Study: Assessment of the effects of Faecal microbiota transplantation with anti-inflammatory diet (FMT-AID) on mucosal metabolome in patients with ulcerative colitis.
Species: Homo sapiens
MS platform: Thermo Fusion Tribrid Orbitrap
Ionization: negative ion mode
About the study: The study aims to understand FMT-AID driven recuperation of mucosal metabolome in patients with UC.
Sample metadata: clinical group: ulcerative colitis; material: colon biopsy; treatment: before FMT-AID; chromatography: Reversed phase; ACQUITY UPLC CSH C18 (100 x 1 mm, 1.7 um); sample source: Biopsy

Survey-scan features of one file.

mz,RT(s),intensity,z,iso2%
188.933,519,9.1e3,-,-
246.937,519,8.0e3,-,-
281.103,519,7.2e3,-,-
104.929,519,6.9e3,-,-
152.035,521,5.5e4,-,-
146.938,521,4.5e4,-,-
387.008,521,3.2e4,-,-
514.894,521,2.7e4,-,-
184.916,521,2.4e4,-,-
397.061,521,2.0e4,-,-
329.115,521,1.6e4,-,-
218.982,521,1.3e4,-,-
134.061,521,1.1e4,-,-
218.972,521,1.1e4,-,-
112.023,521,1.0e4,-,-
164.072,521,9.2e3,-,-
222.950,521,8.1e3,-,-
116.914,521,8.0e3,-,-
323.125,521,7.1e3,-,-
91.099,521,5.3e3,-,-
178.051,523,5.5e4,-,-
304.914,523,5.4e4,-,-
362.219,523,5.0e4,-,-
372.902,523,3.8e4,-,-
232.561,523,3.7e4,-,-
254.054,523,2.4e4,-,-
167.071,523,2.1e4,-,-
241.108,523,1.8e4,-,-
180.900,523,1.6e4,-,-
239.000,523,1.2e4,-,-
299.924,523,9.6e3,-,-
251.129,523,9.3e3,-,-
153.056,523,6.8e3,-,-
163.025,523,6.4e3,-,-
166.994,523,6.1e3,-,-
378.919,525,9.8e4,1,-
91.013,525,3.5e4,-,-
135.045,525,2.0e4,-,-
233.057,525,1.9e4,-,-
187.040,525,1.4e4,-,-
118.933,525,1.3e4,-,-
526.849,525,1.1e4,-,-
225.017,525,8.7e3,-,-
139.040,525,7.8e3,-,-
110.025,525,7.7e3,-,-
159.979,525,7.7e3,-,-
388.874,525,7.4e3,-,-
252.904,525,7.2e3,-,-
209.082,525,7.0e3,-,-
288.937,525,6.8e3,-,-
207.066,527,4.7e4,-,-
154.974,527,2.9e4,-,-
191.946,527,2.6e4,-,-
322.887,527,2.0e4,-,-
259.934,527,1.2e4,-,-
371.901,527,1.0e4,-,-
102.949,527,9.6e3,-,-
343.213,527,9.3e3,-,-
130.983,527,8.9e3,-,-
186.929,527,7.0e3,-,-
240.081,527,6.5e3,-,-
190.928,528,1.0e5,-,-
223.096,528,8.3e4,-,-
181.087,528,3.4e4,-,-
129.936,528,2.4e4,-,-
266.018,528,2.1e4,-,-
253.919,528,1.4e4,-,-
246.887,528,1.4e4,-,-
193.992,528,1.2e4,-,-
154.051,528,8.9e3,-,-
362.875,528,8.7e3,-,-
414.890,528,7.5e3,-,-
102.957,530,6.7e4,-,-
164.927,530,4.0e4,-,-
265.108,530,3.0e4,-,-
326.903,530,2.4e4,-,-
166.924,530,1.4e4,-,-
183.103,530,1.3e4,-,-
68.996,530,1.1e4,-,-
237.077,530,9.9e3,-,-
210.041,530,9.8e3,-,-
197.020,530,8.5e3,-,-
115.907,530,8.4e3,-,-
309.175,530,8.3e3,-,-
211.918,530,8.2e3,-,-
436.877,530,8.0e3,-,-
100.922,530,7.8e3,-,-
209.118,530,7.5e3,-,-
187.061,530,7.2e3,-,-
121.944,530,6.9e3,-,-
440.889,532,3.3e4,-,-
185.118,532,2.5e4,-,-
293.161,532,2.0e4,-,-
259.155,532,1.6e4,-,-
300.902,532,1.6e4,-,-
255.124,532,1.4e4,-,-
148.939,532,1.2e4,-,-
177.957,532,1.2e4,-,-
176.952,532,9.4e3,-,-
283.119,532,8.9e3,-,-
243.160,532,8.6e3,-,-
115.923,532,7.7e3,-,-
271.929,532,7.2e3,-,-
294.986,534,1.1e5,-,-
248.980,534,1.1e5,-,-
175.959,534,3.8e4,-,-
246.075,534,3.3e4,-,-
91.014,534,2.7e4,-,-
213.015,534,1.9e4,-,-
289.166,534,1.5e4,-,-
368.890,534,1.3e4,-,-
355.176,534,1.1e4,-,-
84.990,534,1.1e4,-,-
207.968,534,9.5e3,-,-
328.890,534,9.4e3,-,-
240.075,534,8.1e3,-,-
313.115,535,4.8e4,-,-
378.204,535,3.9e4,-,-
421.187,535,3.7e4,-,-
302.198,535,2.0e4,-,-
394.891,535,2.0e4,-,-
299.919,535,1.7e4,-,-
330.899,535,1.6e4,-,-
176.960,535,1.5e4,-,-
164.957,535,1.4e4,-,-
413.218,535,1.2e4,-,-
213.964,535,1.2e4,-,-
266.919,535,9.9e3,-,-
383.208,535,8.1e3,-,-
223.098,537,7.3e4,-,-
375.158,537,6.1e4,-,-
402.177,537,4.1e4,-,-
240.051,537,3.3e4,-,-
258.916,537,3.1e4,-,-
287.612,537,1.6e4,-,-
458.862,537,1.3e4,-,-
415.198,537,1.2e4,-,-
362.941,537,1.2e4,-,-
130.929,537,1.2e4,-,-
327.921,537,9.3e3,-,-
286.970,537,9.3e3,-,-
420.907,537,8.4e3,-,-
140.986,539,6.8e4,-,-
154.990,539,5.6e4,-,-
328.904,539,4.0e4,-,-
213.113,539,3.5e4,-,-
238.932,539,2.3e4,-,-
283.104,539,1.9e4,-,-
237.099,539,1.6e4,-,-
520.910,539,1.2e4,-,-
464.879,539,1.1e4,-,-
116.931,539,9.4e3,-,-
133.050,539,8.2e3,-,-
109.029,539,7.4e3,-,-
260.916,541,4.5e4,-,-
166.051,541,3.1e4,-,-
287.150,541,2.8e4,-,-
396.891,541,2.4e4,-,-
195.066,541,2.3e4,-,-
295.155,541,2.3e4,-,-
483.235,543,8.7e4,-,-
353.161,543,6.4e4,-,-
253.108,543,6.2e4,-,-
395.183,543,5.8e4,-,-
209.082,543,3.7e4,-,-
306.919,543,2.0e4,-,-
343.176,543,1.1e4,-,-
224.062,543,1.1e4,-,-
112.983,543,1.1e4,-,-
285.171,543,1.0e4,-,-
266.053,543,9.2e3,-,-
116.926,543,8.1e3,-,-
316.948,544,1.1e5,-,-
418.235,544,8.8e4,1,-
372.229,544,5.8e4,-,-
504.181,544,3.0e4,-,-
257.049,544,2.5e4,-,-
104.954,544,2.4e4,-,-
283.155,544,2.2e4,-,-
390.875,544,1.8e4,-,-
309.102,544,1.2e4,-,-
257.919,544,9.7e3,-,-
102.938,544,7.5e3,-,-
446.906,546,4.7e4,-,-
235.098,546,3.5e4,-,-
407.206,546,3.0e4,-,-
281.176,546,2.6e4,-,-
417.213,546,2.6e4,-,-
299.031,546,1.9e4,-,-
262.912,546,1.8e4,-,-
273.171,546,1.7e4,-,-
429.195,546,1.3e4,-,-
197.020,546,1.2e4,-,-
297.244,546,1.0e4,-,-
527.251,546,1.0e4,-,-
134.922,546,7.9e3,-,-
240.929,546,7.8e3,-,-
169.087,548,9.6e4,-,-
473.239,548,8.2e4,-,-
384.936,548,4.9e4,-,-
